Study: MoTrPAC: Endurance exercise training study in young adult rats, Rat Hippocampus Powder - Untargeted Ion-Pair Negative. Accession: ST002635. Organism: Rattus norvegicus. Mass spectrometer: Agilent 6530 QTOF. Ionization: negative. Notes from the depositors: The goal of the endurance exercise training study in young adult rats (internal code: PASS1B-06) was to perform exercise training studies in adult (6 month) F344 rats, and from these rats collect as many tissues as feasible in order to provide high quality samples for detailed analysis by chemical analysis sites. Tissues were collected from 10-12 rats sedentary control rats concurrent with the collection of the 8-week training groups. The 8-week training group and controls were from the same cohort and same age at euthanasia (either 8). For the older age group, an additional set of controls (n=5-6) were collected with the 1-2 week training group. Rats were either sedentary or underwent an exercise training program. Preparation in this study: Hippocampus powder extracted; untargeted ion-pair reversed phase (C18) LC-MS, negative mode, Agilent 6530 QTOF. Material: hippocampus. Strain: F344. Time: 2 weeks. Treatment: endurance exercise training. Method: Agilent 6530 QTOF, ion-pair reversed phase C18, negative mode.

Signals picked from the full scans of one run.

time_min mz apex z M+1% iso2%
13.69 784.055 1.9e3 - - -
13.69 873.058 1.8e3 - - -
13.69 740.049 1.7e3 - - -
13.69 875.066 1.7e3 - - -
13.69 848.060 1.5e3 - - -
13.69 929.049 1.4e3 - - -
13.69 957.968 1.3e3 - - -
13.69 894.081 1.1e3 - - -
13.69 920.066 1.0e3 - - -
13.71 735.043 2.7e3 - - -
13.71 711.027 2.4e3 - - -
13.71 799.044 2.0e3 - - -
13.71 790.045 2.0e3 - - -
13.71 792.048 1.9e3 - - -
13.71 822.059 1.8e3 - - -
13.71 714.029 1.8e3 - - -
13.71 766.049 1.7e3 - - -
13.71 764.044 1.7e3 - - -
13.71 728.042 1.7e3 - - -
13.71 826.051 1.6e3 - - -
13.71 623.018 1.6e3 - - -
13.71 808.046 1.5e3 - - -
13.71 857.067 1.5e3 - - -
13.71 684.038 1.5e3 - - -
13.71 694.045 1.4e3 - - -
13.71 940.013 1.4e3 - - -
13.71 704.042 1.2e3 - - -
13.71 674.040 1.2e3 - - -
13.71 985.000 1.2e3 - - -
13.71 911.073 1.2e3 - - -
13.71 939.057 9.7e2 - - -
13.72 777.041 2.8e3 1 63 -
13.72 785.041 2.1e3 - - -
13.72 784.045 1.9e3 - - -
13.72 758.042 1.8e3 - - -
13.72 772.047 1.8e3 - - -
13.72 812.050 1.7e3 - - -
13.72 720.043 1.6e3 - - -
13.72 864.058 1.6e3 - - -
13.72 788.063 1.5e3 - - -
13.72 844.060 1.4e3 - - -
13.72 692.048 1.4e3 - - -
13.72 593.016 1.4e3 - - -
13.72 904.083 1.4e3 - - -
13.72 659.027 1.4e3 - - -
13.72 850.068 1.3e3 - - -
13.72 893.054 1.3e3 - - -
13.72 611.015 1.2e3 - - -
13.72 915.048 1.1e3 - - -
13.74 729.037 3.0e3 - - -
13.74 769.038 2.6e3 - - -
13.74 637.018 2.0e3 - - -
13.74 798.051 1.8e3 - - -
13.74 820.054 1.6e3 - - -
13.74 605.014 1.6e3 - - -
13.74 858.062 1.5e3 - - -
13.74 852.060 1.5e3 - - -
13.74 884.078 1.4e3 - - -
13.74 872.067 1.1e3 - - -
13.76 733.038 3.3e3 - - -
13.76 713.032 2.7e3 - - -
13.76 725.045 2.5e3 - - -
13.76 757.526 2.1e3 1 49 -
13.76 641.019 1.8e3 - - -
13.76 746.048 1.8e3 - - -
13.76 722.048 1.8e3 - - -
13.76 818.062 1.7e3 - - -
13.76 802.057 1.5e3 - - -
13.76 905.072 1.2e3 - - -
13.76 900.072 1.2e3 - - -
13.77 838.542 4.6e3 1 61 27
13.77 743.047 2.6e3 - - -
13.77 793.047 2.6e3 1 63 -
13.77 699.024 2.6e3 - - -
13.77 695.029 1.9e3 - - -
13.77 796.496 1.8e3 1 76 -
13.77 782.480 1.8e3 - - -
13.77 786.062 1.7e3 - - -
13.77 881.066 1.6e3 1 86 -
13.77 736.051 1.5e3 - - -
13.77 738.057 1.5e3 - - -
13.77 631.022 1.4e3 - - -
13.77 808.061 1.4e3 - - -
13.77 816.066 1.3e3 - - -
13.77 907.053 1.3e3 - - -
13.77 997.660 1.3e3 - - -
13.77 63.993 1.1e3 - - -
13.77 545.013 1.1e3 - - -
13.77 684.023 1.1e3 - - -
13.79 525.343 4.3e3 1 36 -
13.79 791.051 2.4e3 - - -
13.79 669.018 2.3e3 - - -
13.79 995.658 2.1e3 - - -
13.79 687.019 2.0e3 - - -
13.79 751.028 2.0e3 - - -
13.79 854.059 2.0e3 1 83 83
13.79 781.035 1.9e3 - - -
13.79 835.566 1.8e3 1 71 -
13.79 794.043 1.8e3 - - -
13.79 804.526 1.7e3 - - -
13.79 724.046 1.7e3 - - -
13.79 832.062 1.5e3 - - -
13.79 609.013 1.5e3 - - -
13.79 869.062 1.4e3 - - -
13.79 607.015 1.4e3 - - -
13.79 848.064 1.3e3 - - -
13.79 703.363 1.3e3 - - -
13.79 748.050 1.3e3 - - -
13.79 888.062 1.1e3 - - -
13.79 935.049 1.0e3 - - -
13.79 925.649 1.0e3 - - -
13.81 800.055 2.0e3 - - -
13.81 768.050 1.8e3 - - -
13.81 804.054 1.7e3 - - -
13.81 874.061 1.6e3 - - -
13.81 663.023 1.5e3 - - -
13.81 730.041 1.5e3 - - -
13.81 677.027 1.4e3 - - -
13.81 910.076 1.4e3 - - -
13.81 710.049 1.2e3 - - -
13.81 918.067 1.1e3 - - -
13.81 793.520 1.0e3 - - -
13.82 401.898 3.0e3 - - -
13.82 778.051 2.1e3 - - -
13.82 850.057 1.9e3 - - -
13.82 824.050 1.9e3 - - -
13.82 732.043 1.8e3 - - -
13.82 871.052 1.6e3 - - -
13.82 680.036 1.6e3 - - -
13.82 685.020 1.5e3 - - -
13.82 782.055 1.5e3 - - -
13.82 879.071 1.5e3 - - -
13.82 796.059 1.4e3 - - -
13.82 776.052 1.4e3 - - -
13.82 838.054 1.4e3 - - -
13.82 390.001 1.4e3 - - -
13.82 828.063 1.4e3 - - -
13.82 688.036 1.3e3 - - -
13.82 795.103 1.1e3 - - -
13.82 143.991 1.1e3 - - -
13.82 712.411 1.1e3 - - -
13.84 868.064 2.5e3 - - -
13.84 749.034 1.9e3 - - -
13.84 231.943 1.9e3 - - -
13.84 741.031 1.8e3 - - -
13.84 811.058 1.7e3 - - -
13.84 842.061 1.7e3 - - -
13.84 720.026 1.6e3 - - -
13.84 754.058 1.5e3 - - -
13.84 788.047 1.5e3 - - -
13.84 742.044 1.5e3 - - -
13.84 649.015 1.5e3 - - -
13.84 882.080 1.1e3 - - -
13.86 846.073 1.6e3 - - -
13.86 776.042 1.5e3 - - -
13.86 870.063 1.4e3 - - -
13.86 722.041 1.3e3 - - -
13.86 845.043 1.2e3 - - -
13.86 692.034 1.0e3 - - -
13.87 496.307 2.4e3 - - -
13.87 766.058 1.9e3 - - -
13.87 756.045 1.5e3 - - -
13.87 551.326 1.5e3 - - -
13.87 810.071 1.4e3 - - -
13.87 903.045 1.4e3 - - -
13.87 690.043 1.3e3 - - -
13.87 912.078 1.2e3 - - -
13.87 513.990 1.1e3 - - -
13.87 937.044 1.0e3 - - -
13.87 898.068 1.0e3 - - -
13.87 967.058 9.9e2 - - -
13.87 927.068 9.9e2 - - -
13.87 914.076 9.7e2 - - -
13.89 953.043 2.0e3 1 56 -
13.89 833.046 1.5e3 - - -
13.89 876.068 1.5e3 - - -
13.89 514.361 1.3e3 - - -
13.89 838.068 1.2e3 - - -
13.89 916.071 1.2e3 - - -
13.89 1133.064 1.1e3 - - -
13.89 636.016 1.1e3 - - -
13.89 899.068 1.0e3 - - -
13.89 954.067 1.0e3 - - -
13.91 571.853 3.0e3 - - -
13.91 835.059 1.5e3 - - -
13.91 859.051 1.5e3 - - -
13.91 866.062 1.4e3 - - -
13.91 593.022 1.2e3 - - -
13.91 856.045 1.2e3 - - -
13.91 847.046 1.2e3 - - -
13.92 367.213 4.3e3 - - -
13.92 820.068 1.5e3 - - -
13.92 696.031 1.1e3 - - -
13.92 706.051 9.9e2 - - -
13.94 840.049 1.3e3 - - -
13.94 748.040 1.3e3 - - -
13.94 689.023 1.3e3 - - -
13.94 790.056 1.2e3 - - -
13.94 880.077 1.2e3 - - -
13.94 1171.067 1.1e3 - - -
